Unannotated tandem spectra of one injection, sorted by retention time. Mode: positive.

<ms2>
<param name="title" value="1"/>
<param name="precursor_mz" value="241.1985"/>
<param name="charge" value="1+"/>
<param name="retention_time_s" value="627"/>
<mz>75.0269 93.0373 115.0579 116.0530 200.2014 241.1987</mz>
<intensity>3772 10000 484 2000 1157 2815</intensity>
</ms2>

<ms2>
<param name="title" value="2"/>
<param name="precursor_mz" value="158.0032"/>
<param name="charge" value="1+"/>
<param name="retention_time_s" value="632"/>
<mz>55.9352 76.9332 78.9978 97.0083 106.9924 112.1127 115.9640 120.0242 125.0029 130.0084 141.0182 148.0188</mz>
<intensity>942 467 1346 6503 4483 442 418 1252 10000 1512 615 2030</intensity>
</ms2>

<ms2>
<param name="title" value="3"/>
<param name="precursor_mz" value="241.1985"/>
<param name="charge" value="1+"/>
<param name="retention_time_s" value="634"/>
<mz>57.0708 62.9907 75.0269 88.0766 93.0373 115.0576 116.0531 119.0526 167.0353 200.2014 241.1984</mz>
<intensity>917 595 3965 370 10000 682 2869 324 315 2445 3015</intensity>
</ms2>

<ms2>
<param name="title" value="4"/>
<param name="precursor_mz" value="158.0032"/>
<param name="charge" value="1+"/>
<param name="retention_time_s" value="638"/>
<mz>55.9352 76.9338 78.9977 95.0857 97.0083 102.0920 106.9925 115.9640 117.9599 120.0239 125.0029 130.0079 141.0183 148.0187 158.0033</mz>
<intensity>540 402 1443 363 6210 302 4447 353 362 1125 10000 1413 633 1891 393</intensity>
</ms2>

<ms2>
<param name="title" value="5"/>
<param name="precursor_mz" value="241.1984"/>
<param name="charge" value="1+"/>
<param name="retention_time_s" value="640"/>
<mz>57.0708 75.0269 93.0373 115.0580 116.0530 200.2010 241.1982</mz>
<intensity>435 4758 10000 420 2761 1979 3098</intensity>
</ms2>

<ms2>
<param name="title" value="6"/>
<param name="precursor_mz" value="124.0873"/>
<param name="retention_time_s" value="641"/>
<mz>67.0397 96.0452 112.0398 124.0873</mz>
<intensity>494 1238 1965 10000</intensity>
</ms2>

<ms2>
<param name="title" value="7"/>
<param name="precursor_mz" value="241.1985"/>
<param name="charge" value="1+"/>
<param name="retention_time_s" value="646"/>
<mz>57.0707 62.9905 75.0269 81.0708 93.0373 93.0713 115.0580 116.0531 200.2013 241.1983</mz>
<intensity>535 335 4138 302 10000 308 699 2211 1344 2734</intensity>
</ms2>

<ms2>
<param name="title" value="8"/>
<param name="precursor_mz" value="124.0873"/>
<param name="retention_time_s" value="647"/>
<mz>58.9630 73.0052 83.0616 112.0398 124.0874</mz>
<intensity>584 519 477 2035 10000</intensity>
</ms2>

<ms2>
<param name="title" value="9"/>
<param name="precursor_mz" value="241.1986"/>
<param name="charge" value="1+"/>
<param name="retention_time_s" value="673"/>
<mz>55.0552 57.0710 75.0269 93.0373 115.0579 116.0530 200.2016 241.1985</mz>
<intensity>427 328 4409 10000 589 2015 1201 3301</intensity>
</ms2>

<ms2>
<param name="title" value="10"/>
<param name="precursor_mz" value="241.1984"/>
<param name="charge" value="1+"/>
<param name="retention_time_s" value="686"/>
<mz>57.0708 62.9905 67.0552 75.0268 81.0711 93.0373 115.0578 116.0530 148.9769 173.0080 200.2009 241.1981</mz>
<intensity>402 305 321 3457 371 10000 595 2484 338 340 1667 2708</intensity>
</ms2>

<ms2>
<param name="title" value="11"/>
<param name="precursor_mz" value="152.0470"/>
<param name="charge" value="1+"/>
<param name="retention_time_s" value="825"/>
<mz>78.9995 88.0049 97.0101 100.0147 111.0207 112.0183 113.9641 115.9644 116.9726 133.9748 138.9802 139.9881</mz>
<intensity>659 6636 2008 707 10000 359 328 4084 620 1536 997 363</intensity>
</ms2>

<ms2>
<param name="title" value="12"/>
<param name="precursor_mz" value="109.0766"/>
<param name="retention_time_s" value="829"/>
<mz>55.9355 68.0503 70.9424 71.8761 72.9379 87.0048 109.0766</mz>
<intensity>207 568 255 191 399 217 10000</intensity>
</ms2>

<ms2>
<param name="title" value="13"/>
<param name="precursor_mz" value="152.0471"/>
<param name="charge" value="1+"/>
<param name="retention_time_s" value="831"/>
<mz>78.9996 88.0050 97.0102 100.0148 111.0207 113.9641 115.9645 116.9726 133.9749 138.9803 139.9882</mz>
<intensity>645 7354 2979 804 10000 495 5811 952 2004 1504 543</intensity>
</ms2>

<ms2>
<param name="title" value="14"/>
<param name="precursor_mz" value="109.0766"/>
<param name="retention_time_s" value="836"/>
<mz>68.0503 72.9381 89.9180 109.0767</mz>
<intensity>710 227 160 10000</intensity>
</ms2>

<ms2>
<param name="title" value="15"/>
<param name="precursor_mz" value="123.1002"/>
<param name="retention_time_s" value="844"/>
<mz>53.0395 55.0564 83.0612 105.9114 123.1003</mz>
<intensity>78 56 240 63 10000</intensity>
</ms2>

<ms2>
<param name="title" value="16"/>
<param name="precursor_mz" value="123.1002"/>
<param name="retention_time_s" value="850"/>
<mz>82.0533 83.0612 107.0686 123.1004</mz>
<intensity>92 302 76 10000</intensity>
</ms2>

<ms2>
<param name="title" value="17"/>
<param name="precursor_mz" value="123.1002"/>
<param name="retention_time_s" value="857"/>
<mz>82.0535 83.0612 108.0698 123.1004</mz>
<intensity>85 236 97 10000</intensity>
</ms2>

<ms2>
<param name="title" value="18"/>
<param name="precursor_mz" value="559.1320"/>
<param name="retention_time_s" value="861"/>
<mz>73.0835 524.2848 527.8477 559.1325</mz>
<intensity>195 262 238 10000</intensity>
</ms2>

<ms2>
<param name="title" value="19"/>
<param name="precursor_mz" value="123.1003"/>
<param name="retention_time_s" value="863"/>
<mz>82.0534 83.0612 123.1005</mz>
<intensity>2283 413 10000</intensity>
</ms2>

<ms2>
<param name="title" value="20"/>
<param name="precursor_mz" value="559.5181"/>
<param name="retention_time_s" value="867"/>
<mz>62.9779 226.8841 241.8070 559.5181</mz>
<intensity>230 247 223 10000</intensity>
</ms2>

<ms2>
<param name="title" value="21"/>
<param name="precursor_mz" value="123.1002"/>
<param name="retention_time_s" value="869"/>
<mz>81.0706 82.0535 82.0663 83.0612 123.1004</mz>
<intensity>82 87 142 169 10000</intensity>
</ms2>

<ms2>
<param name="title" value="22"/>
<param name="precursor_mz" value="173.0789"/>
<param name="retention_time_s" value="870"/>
<mz>53.0772 56.0505 58.0661 86.0973 90.9773 102.0557 132.0813 145.0982 173.0789</mz>
<intensity>366 487 1356 1221 991 594 1311 704 10000</intensity>
</ms2>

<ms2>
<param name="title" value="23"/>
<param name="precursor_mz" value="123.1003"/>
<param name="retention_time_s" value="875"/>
<mz>79.0551 80.0584 82.0534 82.0656 83.0611 100.1024 123.1004</mz>
<intensity>54 58 67 60 198 55 10000</intensity>
</ms2>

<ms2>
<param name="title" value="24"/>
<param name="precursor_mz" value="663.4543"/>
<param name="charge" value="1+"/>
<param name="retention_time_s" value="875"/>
<mz>57.0709 91.0551 147.1174 251.0475 327.0786 383.1413 439.2038 495.2668 551.3237 607.3933 663.4547</mz>
<intensity>9541 473 547 998 8096 3269 6196 8110 369 713 10000</intensity>
</ms2>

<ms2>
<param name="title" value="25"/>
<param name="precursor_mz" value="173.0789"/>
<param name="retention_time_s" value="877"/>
<mz>58.0392 58.0661 86.0973 90.9774 100.1127 102.0555 118.0656 128.1441 132.0811 145.0978 173.0791</mz>
<intensity>435 1320 1008 797 1052 635 697 665 981 1344 10000</intensity>
</ms2>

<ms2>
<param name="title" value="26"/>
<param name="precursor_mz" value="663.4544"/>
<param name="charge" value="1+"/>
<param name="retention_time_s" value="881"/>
<mz>57.0709 91.0549 147.1173 251.0470 327.0786 383.1415 439.2044 495.2669 551.3331 607.3904 663.4548</mz>
<intensity>10000 645 684 897 8193 3608 7310 9146 554 826 9644</intensity>
</ms2>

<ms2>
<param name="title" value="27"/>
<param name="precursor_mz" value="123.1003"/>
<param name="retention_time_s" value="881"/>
<mz>80.0584 82.0535 82.0662 83.0613 123.1005</mz>
<intensity>62 88 58 157 10000</intensity>
</ms2>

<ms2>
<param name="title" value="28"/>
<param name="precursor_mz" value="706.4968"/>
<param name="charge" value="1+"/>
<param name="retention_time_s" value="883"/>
<mz>57.0035 57.0709 73.0717 125.0005 327.0793 328.0849 339.7650 383.1421 439.2046 495.2667 551.3317 663.4544 665.4629 706.4957</mz>
<intensity>486 10000 467 533 5117 502 595 3010 4001 7773 980 5361 876 2729</intensity>
</ms2>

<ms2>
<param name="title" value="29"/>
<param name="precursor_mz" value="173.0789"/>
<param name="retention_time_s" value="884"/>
<mz>58.0661 86.0972 90.9777 100.1130 118.0659 132.0813 145.0982 173.0790</mz>
<intensity>1213 932 1350 759 818 1833 1055 10000</intensity>
</ms2>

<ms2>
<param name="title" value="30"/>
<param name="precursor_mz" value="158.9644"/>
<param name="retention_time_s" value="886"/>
<mz>72.0453 72.0816 90.9774 114.0563</mz>
<intensity>1646 1312 10000 535</intensity>
</ms2>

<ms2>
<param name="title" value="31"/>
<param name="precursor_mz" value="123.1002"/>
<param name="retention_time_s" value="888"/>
<mz>80.0584 82.0661 83.0612 108.0692 123.1004</mz>
<intensity>83 73 182 61 10000</intensity>
</ms2>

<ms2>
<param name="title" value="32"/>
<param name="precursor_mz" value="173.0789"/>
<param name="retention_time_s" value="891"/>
<mz>58.0660 86.0970 90.9776 102.0555 132.0809 145.0976 146.0962 159.1040 173.0788</mz>
<intensity>1925 882 2186 929 2371 1497 861 922 10000</intensity>
</ms2>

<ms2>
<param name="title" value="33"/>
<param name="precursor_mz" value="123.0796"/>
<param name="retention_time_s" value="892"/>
<mz>80.0584 82.0534 82.0659 83.0611</mz>
<intensity>2309 7843 4023 10000</intensity>
</ms2>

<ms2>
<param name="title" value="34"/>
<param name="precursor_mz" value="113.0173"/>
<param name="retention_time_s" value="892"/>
<mz>58.0660 70.0658 83.0611 84.9820</mz>
<intensity>10000 4058 4807 2709</intensity>
</ms2>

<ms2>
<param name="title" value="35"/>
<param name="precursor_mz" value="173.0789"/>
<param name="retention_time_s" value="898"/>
<mz>68.9996 70.0983 90.9774 100.1129 102.0557 110.0140 132.0811 145.0979 173.0789</mz>
<intensity>831 595 1345 571 1008 554 1919 1080 10000</intensity>
</ms2>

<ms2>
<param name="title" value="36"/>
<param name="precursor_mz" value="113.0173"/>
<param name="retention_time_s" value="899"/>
<mz>58.0661 70.0662 83.0612 84.0898</mz>
<intensity>8051 5168 10000 4628</intensity>
</ms2>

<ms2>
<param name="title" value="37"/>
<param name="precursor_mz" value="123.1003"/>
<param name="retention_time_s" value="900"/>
<mz>82.0534 83.0610 123.1003</mz>
<intensity>3794 329 10000</intensity>
</ms2>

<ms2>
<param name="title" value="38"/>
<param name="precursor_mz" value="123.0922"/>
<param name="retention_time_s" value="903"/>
<mz>75.9307 82.0533 83.0613 107.0892 123.0923</mz>
<intensity>210 713 808 230 10000</intensity>
</ms2>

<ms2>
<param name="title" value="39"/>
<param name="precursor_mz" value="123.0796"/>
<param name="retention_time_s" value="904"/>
<mz>80.0586 82.0535 82.0661 83.0612</mz>
<intensity>2693 10000 4084 8287</intensity>
</ms2>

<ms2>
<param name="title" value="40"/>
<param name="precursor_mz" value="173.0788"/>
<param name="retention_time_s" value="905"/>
<mz>57.0709 86.0972 90.9775 100.1130 102.0558 106.0665 107.9637 118.0660 120.0823 132.0811 145.0981 173.0790</mz>
<intensity>497 1252 1213 759 669 499 547 690 508 1508 825 10000</intensity>
</ms2>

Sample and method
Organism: Mus musculus
MS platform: Q Exactive
Preparation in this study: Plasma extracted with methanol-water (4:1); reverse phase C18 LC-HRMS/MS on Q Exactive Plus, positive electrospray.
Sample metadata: treatment: antibiotics; strain: C57Bl/6j; health: healthy; material: blood plasma; method: C18 positive, Q Exactive Plus; extract: methanol-water (4:1)
Data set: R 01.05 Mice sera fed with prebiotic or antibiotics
